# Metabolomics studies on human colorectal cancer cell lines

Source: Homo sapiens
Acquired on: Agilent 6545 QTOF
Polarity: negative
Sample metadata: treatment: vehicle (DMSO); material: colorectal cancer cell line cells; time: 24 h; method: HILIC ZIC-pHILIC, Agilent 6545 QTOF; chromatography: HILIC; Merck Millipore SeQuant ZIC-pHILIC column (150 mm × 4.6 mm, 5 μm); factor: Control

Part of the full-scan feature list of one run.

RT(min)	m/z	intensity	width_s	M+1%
15.95	224.063	3.5e3	11	-
15.96	287.911	6.4e3	20	-
15.96	209.951	5.1e3	41	-
15.96	211.931	4.8e3	41	-
15.96	698.076	4.0e3	14	-
15.96	720.057	3.2e3	16	42
15.96	562.062	2.9e3	6	-
15.96	120.013	2.5e3	10	-
15.97	217.066	8.4e3	20	-
15.97	348.889	8.3e3	10	-
15.97	222.064	7.1e3	16	-
15.97	361.088	2.4e3	26	-
15.98	329.118	2.7e3	38	-
16.00	219.045	5.4e3	19	-
16.00	541.081	3.9e3	9	-
16.00	219.064	3.3e3	18	-
16.00	191.017	3.3e3	124	-
16.00	142.050	2.5e3	22	-
16.01	364.888	4.2e3	47	-
16.01	282.063	3.1e3	32	-
16.01	123.916	2.3e3	41	-
16.01	273.054	2.2e3	16	-
16.02	541.055	6.8e3	20	29
16.02	544.990	2.2e3	14	-
16.02	478.062	2.1e3	5	-
16.03	724.074	5.6e3	18	40
16.03	202.018	3.8e3	15	-
16.03	287.930	3.3e3	43	-
16.03	166.069	2.1e3	4	-
16.04	562.033	7.3e3	17	24
16.04	220.046	5.7e3	18	-
16.05	684.081	9.1e3	17	27
16.05	373.082	3.4e3	80	-
16.06	562.061	3.6e3	10	-
16.06	694.958	2.3e3	135	-
16.07	366.886	2.2e3	45	-
16.09	307.113	4.1e3	18	-
16.10	188.939	4.1e3	23	-
16.10	418.099	3.5e3	4	-
16.11	746.055	3.3e3	16	-
